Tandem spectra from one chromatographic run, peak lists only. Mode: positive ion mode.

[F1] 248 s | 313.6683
{116.070, 56%; 160.046, 15%; 178.061, 17%; 183.145, 8%; 188.045, 14%; 200.155, 7%; 206.053, 25%; 211.136, 4%; 231.083, 5%; 273.135, 100%; 274.139, 19%; 275.134, 4%; 301.131, 32%; 302.129, 7%}

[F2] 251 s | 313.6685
{86.101, 16%; 97.091, 18%; 116.070, 39%; 160.052, 24%; 183.153, 19%; 200.157, 100%; 206.050, 62%; 213.071, 24%; 273.133, 73%; 274.141, 31%; 277.217, 24%; 278.220, 23%; 296.255, 34%; 301.120, 22%}

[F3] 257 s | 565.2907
{118.084, 24%; 171.146, 31%; 195.116, 20%; 199.139, 29%; 227.099, 22%; 229.151, 32%; 230.113, 100%; 243.134, 20%; 245.116, 30%; 324.139, 22%; 344.182, 94%; 345.186, 26%; 446.216, 20%; 473.299, 24%}

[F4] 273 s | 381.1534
{105.035, 19%; 206.055, 12%; 217.135, 16%; 229.142, 7%; 231.084, 7%; 247.061, 6%; 250.089, 9%; 252.135, 7%; 273.133, 13%; 273.331, 8%; 301.126, 8%; 344.176, 14%; 348.181, 10%; 381.156, 100%}

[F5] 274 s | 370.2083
{110.077, 10%; 169.117, 9%; 183.150, 12%; 206.060, 9%; 212.104, 14%; 229.154, 100%; 230.147, 13%; 241.155, 10%; 258.200, 10%; 273.107, 21%; 273.134, 61%; 301.099, 10%; 301.132, 96%; 302.133, 14%}

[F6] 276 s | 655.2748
{86.099, 7%; 229.150, 8%; 230.147, 5%; 244.126, 18%; 326.202, 10%; 478.235, 6%; 523.237, 9%; 537.242, 13%; 583.236, 6%; 596.266, 10%; 597.257, 12%; 652.392, 6%; 653.396, 7%; 655.276, 100%}

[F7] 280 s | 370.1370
{167.065, 15%; 185.076, 22%; 206.051, 14%; 211.048, 14%; 213.074, 14%; 214.123, 18%; 273.125, 17%; 277.073, 14%; 278.117, 21%; 299.104, 15%; 323.165, 24%; 324.134, 100%; 352.120, 29%; 370.133, 69%}

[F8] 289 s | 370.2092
{86.094, 6%; 116.072, 4%; 132.094, 5%; 183.148, 8%; 206.051, 5%; 211.142, 11%; 229.155, 100%; 230.156, 27%; 231.116, 8%; 255.115, 4%; 273.134, 37%; 274.132, 7%; 301.130, 29%; 302.137, 7%}

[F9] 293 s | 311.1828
{86.088, 16%; 117.069, 16%; 173.086, 16%; 181.051, 17%; 191.112, 14%; 205.060, 15%; 209.119, 63%; 237.108, 66%; 238.112, 20%; 255.119, 38%; 293.147, 18%; 293.164, 19%; 309.134, 23%; 311.180, 100%}

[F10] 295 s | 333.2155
{156.112, 24%; 158.062, 22%; 159.066, 26%; 183.109, 23%; 213.968, 27%; 214.032, 24%; 219.112, 23%; 220.129, 100%; 221.141, 32%; 233.123, 21%; 258.093, 38%; 266.990, 21%; 273.151, 32%; 333.212, 86%}

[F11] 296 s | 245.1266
{134.028, 100%; 227.147, 70%}

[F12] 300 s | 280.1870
{86.996, 34%; 95.083, 77%; 134.053, 34%; 155.068, 32%; 196.823, 70%; 223.010, 34%; 244.138, 32%; 263.151, 100%; 277.033, 61%; 278.183, 41%}

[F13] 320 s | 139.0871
{100.569, 5%; 120.038, 10%; 121.074, 22%; 139.083, 100%}

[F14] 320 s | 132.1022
{86.095, 33%; 132.103, 100%}

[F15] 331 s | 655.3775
{120.081, 100%; 129.103, 40%; 173.129, 19%; 177.100, 20%; 242.190, 24%; 244.092, 27%; 258.154, 20%; 265.156, 37%; 270.107, 25%; 276.169, 20%; 288.120, 36%; 318.184, 51%; 343.156, 27%; 655.370, 21%}

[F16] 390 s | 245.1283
{120.080, 74%; 169.083, 100%; 172.109, 93%; 176.979, 26%; 181.162, 55%; 197.129, 53%; 199.178, 68%; 211.114, 26%}

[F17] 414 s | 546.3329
{263.005, 12%; 263.045, 37%; 264.048, 20%; 319.104, 53%; 320.107, 13%; 375.172, 100%; 376.181, 20%; 377.180, 7%; 431.242, 42%; 432.221, 12%; 487.300, 88%; 488.247, 7%; 489.301, 9%; 509.288, 16%}

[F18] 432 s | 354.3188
{99.062, 26%; 132.092, 40%; 135.060, 63%; 135.857, 14%; 199.065, 41%; 201.123, 41%; 222.057, 23%; 293.266, 45%; 302.139, 42%; 310.314, 35%; 315.298, 40%; 331.178, 41%; 331.296, 100%; 354.320, 66%}

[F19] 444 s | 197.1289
{169.113, 4%; 197.127, 100%}

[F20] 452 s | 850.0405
{258.130, 11%; 320.925, 12%; 322.937, 12%; 342.932, 14%; 471.954, 14%; 655.965, 12%; 663.461, 11%; 675.990, 23%; 747.013, 12%; 807.887, 15%; 807.922, 21%; 808.008, 100%; 809.031, 22%; 850.050, 62%}

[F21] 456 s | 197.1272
{76.687, 5%; 197.124, 100%}

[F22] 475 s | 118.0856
{116.475, 100%}

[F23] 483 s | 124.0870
{123.091, 18%; 123.968, 7%; 124.056, 9%; 124.088, 100%}

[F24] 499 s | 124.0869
{120.736, 6%; 124.085, 100%}

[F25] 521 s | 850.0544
{226.920, 13%; 271.929, 13%; 286.233, 16%; 319.900, 13%; 342.923, 14%; 385.351, 17%; 410.980, 18%; 452.950, 13%; 509.462, 19%; 675.967, 24%; 807.923, 48%; 808.013, 100%; 809.022, 28%; 850.050, 32%}

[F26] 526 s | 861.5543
{163.113, 28%; 415.174, 73%; 416.171, 27%; 471.239, 100%; 472.249, 21%; 527.302, 77%; 528.305, 24%; 637.297, 19%; 675.358, 28%; 693.360, 53%; 694.363, 26%; 731.419, 21%; 749.423, 50%; 750.423, 27%}

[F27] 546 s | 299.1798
{77.027, 6%; 95.085, 18%; 181.155, 17%; 195.104, 11%; 241.188, 4%; 254.237, 11%; 299.183, 100%}

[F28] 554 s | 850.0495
{163.112, 12%; 245.911, 11%; 249.894, 11%; 355.064, 15%; 431.928, 11%; 462.284, 12%; 475.063, 11%; 543.970, 15%; 563.972, 21%; 675.965, 11%; 807.915, 13%; 807.992, 100%; 809.022, 24%; 850.045, 35%}

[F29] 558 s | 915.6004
{123.114, 5%; 299.254, 11%; 300.268, 8%; 359.095, 5%; 405.126, 7%; 570.519, 6%; 617.330, 5%; 645.337, 12%; 673.350, 6%; 673.384, 6%; 880.747, 5%; 911.594, 5%; 911.661, 9%; 915.605, 100%}

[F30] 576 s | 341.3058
{123.118, 7%; 163.061, 14%; 198.913, 12%; 206.894, 5%; 224.915, 5%; 284.188, 11%; 293.997, 5%; 295.148, 14%; 305.172, 16%; 322.661, 5%; 341.309, 100%}

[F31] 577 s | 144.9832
{115.943, 20%; 121.967, 95%; 131.957, 15%; 133.973, 16%; 144.985, 100%}

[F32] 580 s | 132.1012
{86.099, 35%; 121.969, 21%; 132.100, 100%}

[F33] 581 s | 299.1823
{148.958, 26%; 181.195, 26%; 182.072, 100%; 183.063, 66%; 253.162, 59%; 261.204, 34%; 277.978, 60%}

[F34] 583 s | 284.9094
{115.962, 13%; 116.077, 20%; 116.979, 13%; 148.964, 19%; 222.863, 16%; 261.812, 13%; 261.896, 100%; 262.878, 21%; 269.933, 21%; 279.910, 57%; 281.906, 35%; 283.064, 17%; 283.144, 14%; 283.287, 16%}

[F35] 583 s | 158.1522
{102.081, 80%; 115.964, 73%; 135.969, 100%}

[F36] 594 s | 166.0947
{80.939, 9%; 86.119, 3%; 124.089, 11%; 125.070, 3%; 166.095, 100%}

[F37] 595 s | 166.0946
{99.868, 3%; 107.055, 8%; 120.080, 27%; 121.086, 8%; 124.075, 28%; 150.908, 3%; 166.091, 100%}

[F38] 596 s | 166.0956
{125.014, 29%; 125.984, 90%; 143.992, 79%; 148.083, 24%; 149.066, 100%}

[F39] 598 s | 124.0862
{84.946, 6%; 98.960, 12%; 102.963, 3%; 105.947, 11%; 106.071, 6%; 114.969, 6%; 115.966, 49%; 116.973, 37%; 117.934, 10%; 124.085, 100%}

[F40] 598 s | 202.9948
{97.995, 18%; 114.947, 15%; 116.954, 35%; 156.884, 15%; 160.987, 15%; 162.019, 15%; 162.961, 17%; 178.960, 100%; 179.980, 32%; 180.945, 17%; 181.988, 16%; 196.969, 67%; 197.990, 23%; 198.970, 36%}

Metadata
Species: Staphylococcus epidermidis
Acquired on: maXis
Run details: material: bacterial culture supernatant extract; medium: Tryptic Soy Broth; extract: methanol; setting: healthy human skin isolate
Data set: Staphylococcus healthy skin isolates
